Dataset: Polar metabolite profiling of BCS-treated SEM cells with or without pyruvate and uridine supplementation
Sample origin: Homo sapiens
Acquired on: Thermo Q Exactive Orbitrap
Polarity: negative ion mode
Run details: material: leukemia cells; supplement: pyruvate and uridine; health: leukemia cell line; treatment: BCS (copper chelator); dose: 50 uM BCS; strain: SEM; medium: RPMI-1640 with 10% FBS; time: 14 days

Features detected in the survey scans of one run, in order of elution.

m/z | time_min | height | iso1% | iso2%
112.999 | 12.19 | 7.0e4 | - | -
88.040 | 12.19 | 5.4e4 | - | -
89.024 | 12.21 | 9.0e5 | - | -
163.025 | 12.21 | 1.6e5 | - | -
99.045 | 12.21 | 9.9e4 | - | -
97.029 | 12.21 | 5.7e4 | - | -
130.023 | 12.21 | 5.7e4 | - | -
458.902 | 12.24 | 3.8e5 | - | -
288.917 | 12.24 | 1.5e5 | - | -
93.019 | 12.24 | 9.3e4 | - | -
215.977 | 12.24 | 8.6e4 | - | -
294.179 | 12.24 | 8.0e4 | - | -
162.893 | 12.24 | 5.8e4 | - | -
253.944 | 12.24 | 5.7e4 | - | -
93.001 | 12.26 | 1.1e5 | - | -
113.061 | 12.26 | 1.1e5 | - | -
277.056 | 12.26 | 8.5e4 | - | -
234.872 | 12.26 | 6.4e4 | - | -
265.163 | 12.26 | 6.1e4 | - | -
237.871 | 12.26 | 5.9e4 | - | -
430.007 | 12.26 | 5.8e4 | - | -
604.070 | 12.29 | 2.0e5 | 34 | -
411.995 | 12.29 | 7.6e4 | - | -
242.176 | 12.29 | 7.3e4 | - | -
434.934 | 12.29 | 7.0e4 | - | -
396.001 | 12.29 | 6.8e4 | - | -
459.905 | 12.29 | 6.6e4 | - | -
197.912 | 12.31 | 1.1e6 | - | -
481.977 | 12.31 | 9.8e5 | 14 | -
135.986 | 12.31 | 6.4e5 | - | -
286.919 | 12.31 | 3.0e5 | - | -
154.993 | 12.31 | 2.4e5 | - | -
333.046 | 12.31 | 1.5e5 | - | -
396.961 | 12.31 | 1.3e5 | 42 | -
464.991 | 12.31 | 1.0e5 | - | -
420.958 | 12.31 | 8.6e4 | - | -
356.975 | 12.31 | 7.2e4 | - | -
297.082 | 12.31 | 6.4e4 | - | -
429.033 | 12.31 | 5.9e4 | - | -
247.009 | 12.33 | 3.2e5 | 2 | -
198.060 | 12.34 | 1.2e6 | - | -
197.971 | 12.34 | 4.2e5 | - | -
154.003 | 12.34 | 4.2e5 | - | -
198.065 | 12.34 | 3.6e5 | - | -
107.991 | 12.34 | 3.5e5 | - | -
197.968 | 12.34 | 3.4e5 | - | -
154.047 | 12.34 | 2.4e5 | - | -
503.946 | 12.34 | 1.9e5 | - | -
98.490 | 12.34 | 1.9e5 | - | -
639.940 | 12.34 | 1.7e5 | 13 | -
125.007 | 12.34 | 1.7e5 | - | -
234.872 | 12.34 | 6.4e4 | - | -
538.917 | 12.34 | 5.6e4 | - | -
110.991 | 12.36 | 1.0e6 | - | -
418.962 | 12.36 | 8.8e5 | 15 | -
136.994 | 12.36 | 7.2e5 | - | -
168.984 | 12.36 | 5.8e5 | - | -
138.986 | 12.36 | 5.7e5 | - | -
251.469 | 12.36 | 3.1e5 | 20 | -
167.989 | 12.36 | 2.6e5 | - | -
364.991 | 12.36 | 1.2e5 | - | -
617.945 | 12.36 | 9.6e4 | - | -
402.011 | 12.36 | 8.1e4 | - | -
317.946 | 12.36 | 7.4e4 | - | -
380.052 | 12.36 | 7.4e4 | - | -
461.904 | 12.36 | 5.6e4 | - | -
275.964 | 12.38 | 5.3e4 | - | -
198.001 | 12.39 | 6.7e5 | - | -
139.994 | 12.39 | 3.0e5 | - | -
96.004 | 12.39 | 1.7e5 | - | -
152.997 | 12.39 | 1.6e5 | - | -
409.043 | 12.39 | 1.4e5 | - | -
169.087 | 12.39 | 1.2e5 | - | -
146.025 | 12.39 | 1.2e5 | - | -
122.033 | 12.39 | 1.1e5 | - | -
220.147 | 12.39 | 1.0e5 | - | -
317.935 | 12.39 | 7.8e4 | - | -
313.078 | 12.39 | 6.8e4 | - | -
633.923 | 12.39 | 6.2e4 | - | -
169.992 | 12.41 | 1.2e6 | - | -
219.968 | 12.41 | 5.8e5 | - | -
154.996 | 12.41 | 4.0e5 | - | -
223.028 | 12.41 | 3.6e5 | - | -
122.025 | 12.41 | 2.0e5 | - | -
113.024 | 12.41 | 1.8e5 | - | -
235.942 | 12.41 | 1.3e5 | - | -
187.098 | 12.41 | 1.2e5 | - | -
440.945 | 12.41 | 1.2e5 | 8 | -
252.468 | 12.41 | 1.0e5 | - | -
241.145 | 12.41 | 9.1e4 | - | -
279.233 | 12.41 | 9.0e4 | - | -
124.987 | 12.41 | 7.1e4 | - | -
297.911 | 12.41 | 6.1e4 | - | -
344.978 | 12.41 | 5.4e4 | - | -
304.079 | 12.44 | 3.9e5 | - | -
209.030 | 12.44 | 2.1e5 | - | -
198.008 | 12.44 | 1.8e5 | - | -
381.048 | 12.44 | 1.7e5 | - | -
154.048 | 12.44 | 1.6e5 | - | -
158.127 | 12.44 | 1.5e5 | - | -
182.009 | 12.44 | 1.1e5 | - | -
199.134 | 12.44 | 1.0e5 | - | -
276.983 | 12.44 | 9.8e4 | - | -
257.981 | 12.44 | 8.3e4 | - | -
124.998 | 12.44 | 7.7e4 | - | -
359.025 | 12.44 | 6.7e4 | - | -
385.062 | 12.44 | 6.5e4 | - | -
240.059 | 12.44 | 6.4e4 | - | -
171.987 | 12.44 | 5.8e4 | - | -
239.129 | 12.44 | 5.8e4 | - | -
212.002 | 12.47 | 7.3e5 | - | -
226.018 | 12.47 | 4.5e5 | 15 | -
171.066 | 12.47 | 1.6e5 | - | -
95.980 | 12.47 | 1.6e5 | - | -
354.960 | 12.47 | 1.0e5 | - | -
349.041 | 12.47 | 9.9e4 | - | -
142.998 | 12.47 | 9.7e4 | - | -
286.068 | 12.47 | 9.0e4 | - | -
462.994 | 12.47 | 8.0e4 | - | -
462.065 | 12.47 | 7.6e4 | - | -
88.040 | 12.47 | 7.3e4 | - | -
92.025 | 12.47 | 6.3e4 | - | -
263.475 | 12.47 | 5.3e4 | - | -
460.900 | 12.49 | 1.9e5 | - | -
85.029 | 12.49 | 4.0e5 | - | -
154.004 | 12.49 | 2.2e5 | - | -
170.028 | 12.49 | 1.0e5 | - | -
159.066 | 12.49 | 9.3e4 | - | -
166.015 | 12.49 | 8.3e4 | - | -
213.150 | 12.49 | 6.5e4 | - | -
251.971 | 12.49 | 6.5e4 | - | -
251.165 | 12.51 | 5.5e4 | - | -
319.031 | 12.52 | 3.0e5 | 12 | -
130.023 | 12.52 | 1.3e5 | - | -
185.112 | 12.52 | 1.1e5 | - | -
339.057 | 12.52 | 1.0e5 | 8 | -
200.174 | 12.52 | 1.0e5 | - | -
351.057 | 12.52 | 1.0e5 | - | -
259.961 | 12.52 | 9.0e4 | - | -
224.028 | 12.52 | 6.4e4 | - | -
241.056 | 12.52 | 5.3e4 | - | -
205.160 | 12.54 | 1.1e5 | - | -
128.997 | 12.54 | 6.3e4 | - | -
145.123 | 12.54 | 5.7e4 | - | -
461.057 | 12.57 | 1.3e5 | - | -
198.058 | 12.57 | 1.2e5 | - | -
137.024 | 12.57 | 1.1e5 | - | -
155.071 | 12.57 | 7.3e4 | - | -
113.061 | 12.57 | 7.3e4 | - | -
127.040 | 12.57 | 6.6e4 | - | -
212.075 | 12.57 | 5.6e4 | - | -
145.087 | 12.57 | 5.4e4 | - | -
111.045 | 12.57 | 5.3e4 | - | -
166.040 | 12.59 | 9.6e4 | - | -
133.014 | 12.59 | 8.3e4 | - | -
141.092 | 12.59 | 7.2e4 | - | -
225.150 | 12.59 | 6.6e4 | - | -
422.087 | 12.62 | 1.6e5 | 18 | -
175.032 | 12.62 | 5.5e4 | - | -
112.999 | 12.62 | 5.4e4 | - | -
75.009 | 12.64 | 5.3e5 | - | -
112.988 | 12.64 | 2.0e5 | - | -
98.025 | 12.64 | 1.1e5 | - | -
367.052 | 12.64 | 9.6e4 | - | -
565.098 | 12.67 | 7.8e4 | 22 | -
143.108 | 12.70 | 8.8e5 | - | -
89.024 | 12.70 | 8.4e5 | - | -
96.009 | 12.72 | 5.9e4 | - | -
169.015 | 12.75 | 6.2e4 | - | -
116.983 | 12.77 | 8.0e5 | 4 | -
75.009 | 12.77 | 5.1e5 | - | -
198.004 | 12.77 | 3.3e5 | - | -
71.014 | 12.80 | 1.2e5 | - | -
173.118 | 12.80 | 6.1e4 | - | -
97.029 | 12.80 | 5.8e4 | - | -
392.047 | 12.82 | 2.1e5 | 16 | -
172.025 | 12.83 | 3.6e5 | 7 | -
125.024 | 12.83 | 2.4e5 | - | -
337.041 | 12.83 | 1.0e5 | 14 | -
312.036 | 12.85 | 5.8e5 | 12 | 3
356.026 | 12.85 | 7.3e4 | - | -
579.028 | 12.92 | 1.8e5 | - | -
543.952 | 12.93 | 3.0e5 | 26 | 16
271.473 | 12.93 | 9.2e4 | - | -
349.042 | 12.95 | 4.7e5 | - | -
315.849 | 12.95 | 8.5e4 | - | -
144.111 | 12.95 | 8.4e4 | - | -
152.035 | 12.95 | 5.9e4 | - | -
414.888 | 12.97 | 5.6e4 | - | -
240.871 | 12.98 | 9.8e5 | - | -
238.870 | 12.98 | 7.2e5 | - | -
521.983 | 12.98 | 5.1e5 | 12 | -
239.871 | 12.98 | 3.8e5 | - | -
162.893 | 12.98 | 3.8e5 | - | -
242.873 | 12.98 | 3.8e5 | - | -
236.870 | 12.98 | 3.6e5 | - | -
160.893 | 12.98 | 2.5e5 | - | -
112.988 | 12.98 | 1.8e5 | - | -
164.895 | 12.98 | 1.5e5 | - | -
158.893 | 12.98 | 1.4e5 | - | -
411.888 | 12.98 | 5.3e4 | - | -
234.872 | 13.00 | 6.0e5 | - | -
237.871 | 13.01 | 6.8e5 | - | -
159.894 | 13.01 | 2.5e5 | - | -
161.894 | 13.01 | 1.6e5 | - | -
318.848 | 13.01 | 1.2e5 | - | -
201.113 | 13.01 | 1.2e5 | - | -
127.076 | 13.01 | 8.8e4 | - | -
350.045 | 13.01 | 6.7e4 | - | -
99.045 | 13.01 | 6.2e4 | - | -
189.004 | 13.03 | 9.5e5 | 8 | -
156.895 | 13.03 | 2.4e5 | - | -
316.848 | 13.03 | 1.1e5 | - | -
314.847 | 13.06 | 6.1e4 | - | -
312.849 | 13.08 | 6.3e4 | - | -
208.976 | 13.11 | 6.5e4 | - | -
347.026 | 13.14 | 2.9e5 | 16 | -
229.959 | 13.14 | 1.8e5 | - | -
138.020 | 13.19 | 1.3e6 | - | -
89.024 | 13.19 | 8.8e5 | - | -
215.997 | 13.24 | 1.0e5 | - | -
136.965 | 13.24 | 5.9e4 | - | -
394.965 | 13.26 | 7.2e5 | 16 | 10
337.041 | 13.27 | 5.7e4 | - | -
163.113 | 13.37 | 6.7e4 | - | -
143.108 | 13.40 | 8.8e5 | - | -
231.948 | 13.55 | 1.0e5 | - | -
133.087 | 13.55 | 8.2e4 | - | -
153.113 | 13.60 | 1.3e5 | - | -
345.058 | 13.60 | 1.3e5 | 17 | -
342.045 | 13.63 | 5.5e5 | 10 | -
364.027 | 13.63 | 1.4e5 | 7 | -
240.051 | 13.65 | 4.3e5 | 15 | -
117.019 | 13.65 | 3.9e5 | - | -
110.025 | 13.65 | 2.0e5 | - | -
216.051 | 13.65 | 1.7e5 | - | -
447.942 | 13.65 | 1.5e5 | 16 | 45
444.943 | 13.65 | 1.4e5 | - | -
445.942 | 13.65 | 1.2e5 | - | -
663.116 | 13.65 | 1.1e5 | 25 | -
159.528 | 13.65 | 1.1e5 | - | -
424.036 | 13.65 | 1.1e5 | 17 | -
441.943 | 13.65 | 9.1e4 | - | -
502.013 | 13.65 | 7.5e4 | 23 | -
446.943 | 13.65 | 7.5e4 | - | -
161.046 | 13.65 | 7.0e4 | - | -
358.019 | 13.65 | 6.7e4 | 11 | -
443.941 | 13.65 | 6.3e4 | - | -
685.100 | 13.67 | 5.7e4 | 33 | -
135.030 | 13.68 | 3.9e5 | - | -
289.020 | 13.70 | 1.1e5 | - | -
211.134 | 13.76 | 6.3e4 | - | -
89.024 | 13.94 | 8.1e5 | - | -
123.902 | 13.94 | 5.7e4 | - | -
172.958 | 14.02 | 5.4e5 | - | -
154.947 | 14.02 | 1.9e5 | - | -
213.982 | 14.02 | 1.8e5 | - | -
347.026 | 14.04 | 1.5e5 | - | -
187.061 | 14.04 | 5.5e4 | - | -
131.083 | 14.09 | 4.8e5 | - | -
195.086 | 14.09 | 2.4e5 | - | -
138.093 | 14.09 | 1.7e5 | - | -
232.925 | 14.09 | 8.8e4 | - | -
235.079 | 14.09 | 6.9e4 | - | -
369.198 | 14.12 | 1.1e5 | 11 | -
379.207 | 14.12 | 1.1e5 | - | -
198.954 | 14.12 | 7.3e4 | - | -
173.958 | 14.12 | 6.2e4 | - | -
183.113 | 14.14 | 1.2e6 | - | -
205.095 | 14.14 | 1.2e5 | - | -
178.060 | 14.14 | 9.2e4 | - | -
156.078 | 14.17 | 5.3e4 | - | -
182.109 | 14.19 | 5.4e4 | - | -
274.950 | 14.37 | 5.5e4 | - | -
194.906 | 14.38 | 9.0e5 | - | -
272.883 | 14.38 | 2.6e5 | - | -
195.906 | 14.38 | 1.5e5 | - | -
273.883 | 14.38 | 5.7e4 | - | -
116.928 | 14.40 | 7.5e5 | - | -
117.929 | 14.40 | 8.2e4 | - | -
254.982 | 14.51 | 3.4e5 | 5 | 3
281.249 | 14.77 | 1.5e5 | 21 | -
279.233 | 14.77 | 7.0e4 | - | -
112.988 | 14.82 | 1.4e5 | - | -
258.921 | 14.82 | 1.1e5 | - | -
237.124 | 14.84 | 1.2e5 | - | -
89.024 | 14.90 | 7.6e5 | - | -
254.982 | 15.05 | 1.1e5 | - | -
238.892 | 15.13 | 9.2e4 | - | -
138.020 | 15.16 | 1.0e6 | - | -
143.108 | 15.16 | 8.2e5 | - | -
135.030 | 15.16 | 3.8e5 | - | -
413.959 | 15.36 | 6.2e4 | - | -
213.982 | 15.36 | 1.8e5 | - | -
135.030 | 15.39 | 3.5e5 | - | -
114.020 | 15.39 | 7.5e4 | - | -
117.019 | 15.41 | 3.6e5 | - | -
137.941 | 15.52 | 9.9e4 | - | -
444.948 | 15.54 | 1.3e5 | 22 | -
141.002 | 15.57 | 1.3e5 | - | -
135.945 | 15.67 | 2.2e5 | - | -
89.024 | 15.70 | 7.5e5 | - | -
143.108 | 15.75 | 8.6e5 | - | -
351.003 | 15.78 | 6.6e4 | 17 | -
271.987 | 15.80 | 6.3e4 | - | -
143.108 | 15.96 | 7.9e5 | - | -
363.977 | 16.01 | 8.4e4 | - | -
406.903 | 16.09 | 1.2e5 | 22 | 17
90.971 | 16.20 | 1.3e5 | - | -
143.108 | 16.27 | 7.8e5 | - | -
156.943 | 16.38 | 8.8e4 | - | -
89.024 | 16.64 | 7.1e5 | - | -
138.020 | 16.66 | 8.0e5 | - | -
328.925 | 16.69 | 1.8e5 | - | -
250.948 | 16.81 | 1.2e5 | - | -
89.024 | 16.87 | 7.1e5 | - | -
180.958 | 17.11 | 6.3e4 | - | -
112.988 | 17.19 | 1.3e5 | - | -
154.960 | 17.26 | 7.5e4 | - | -
314.886 | 17.29 | 7.2e4 | - | -
117.019 | 17.39 | 3.1e5 | - | -
172.970 | 17.55 | 1.0e5 | - | -
254.919 | 17.55 | 7.9e4 | - | -
394.965 | 17.57 | 7.0e5 | 16 | 9
94.993 | 17.58 | 2.3e5 | - | -
204.913 | 17.65 | 7.8e4 | - | -
244.906 | 17.65 | 7.3e4 | - | -
246.930 | 17.65 | 5.5e4 | - | -
310.878 | 17.71 | 6.5e4 | - | -
416.842 | 17.71 | 6.4e4 | - | -
328.879 | 17.71 | 5.4e4 | - | -
143.108 | 17.76 | 8.7e5 | - | -
138.020 | 17.76 | 8.4e5 | - | -
89.024 | 17.76 | 7.4e5 | - | -
135.030 | 17.76 | 4.0e5 | - | -
117.019 | 17.78 | 3.7e5 | - | -
140.978 | 17.78 | 3.7e5 | - | -
99.009 | 17.78 | 2.3e5 | - | -
125.097 | 17.81 | 5.3e4 | - | -
103.040 | 17.83 | 8.6e4 | - | -
184.961 | 17.83 | 6.6e4 | - | -
116.080 | 17.83 | 6.2e4 | - | -
200.957 | 17.86 | 1.1e5 | - | -
129.031 | 17.86 | 8.5e4 | - | -
262.907 | 17.86 | 6.3e4 | - | -
167.038 | 17.86 | 6.1e4 | - | -
129.092 | 17.88 | 3.2e5 | - | -
188.930 | 17.88 | 1.1e5 | - | -
122.931 | 17.88 | 7.2e4 | - | -
228.205 | 17.88 | 6.4e4 | - | -
122.033 | 17.88 | 6.2e4 | - | -
134.986 | 17.88 | 5.9e4 | - | -
80.012 | 17.91 | 1.0e6 | - | -
122.962 | 17.91 | 1.9e5 | - | -
96.977 | 17.91 | 1.1e5 | - | -
220.147 | 17.91 | 9.3e4 | - | -
825.063 | 17.91 | 8.7e4 | - | -
431.030 | 17.91 | 7.6e4 | - | -
162.953 | 17.93 | 3.0e5 | - | -
122.971 | 17.93 | 1.5e5 | - | -
444.894 | 17.93 | 6.3e4 | - | -
449.861 | 17.93 | 6.0e4 | - | -
417.860 | 17.93 | 5.7e4 | - | -
188.930 | 17.96 | 3.1e5 | - | -
79.865 | 17.96 | 1.8e5 | - | -
248.895 | 17.96 | 1.5e5 | - | -
348.911 | 17.96 | 1.2e5 | - | -
284.958 | 17.96 | 9.6e4 | - | -
354.860 | 17.96 | 9.4e4 | - | -
87.974 | 17.96 | 8.0e4 | - | -
469.857 | 17.96 | 5.4e4 | - | -
286.890 | 17.98 | 2.6e5 | - | -
802.740 | 17.98 | 1.0e6 | - | -
180.926 | 17.98 | 3.2e5 | - | -
352.863 | 17.98 | 2.9e5 | - | -
228.838 | 17.98 | 1.5e5 | - | -
218.968 | 17.98 | 1.1e5 | - | -
253.927 | 17.98 | 1.1e5 | - | -
101.989 | 17.98 | 1.1e5 | - | -
527.830 | 17.98 | 9.4e4 | - | -
458.909 | 17.98 | 7.4e4 | - | -
390.923 | 17.98 | 6.8e4 | - | -
230.936 | 18.00 | 9.9e5 | - | -
293.919 | 18.00 | 9.9e4 | - | -
82.975 | 18.01 | 8.7e5 | - | -
825.230 | 18.01 | 6.3e5 | - | -
895.373 | 18.01 | 4.8e5 | - | -
759.766 | 18.01 | 4.3e5 | - | -
334.914 | 18.01 | 2.8e5 | - | -
162.905 | 18.01 | 2.2e5 | - | -
103.413 | 18.01 | 1.9e5 | - | -
966.017 | 18.01 | 1.6e5 | - | -
483.874 | 18.01 | 1.5e5 | - | -
73.978 | 18.01 | 1.4e5 | - | -
375.923 | 18.01 | 1.4e5 | - | -
205.974 | 18.01 | 1.3e5 | - | -
122.931 | 18.01 | 1.3e5 | - | -
352.945 | 18.01 | 1.1e5 | - | -
294.770 | 18.01 | 1.1e5 | - | -
402.372 | 18.01 | 1.1e5 | - | -
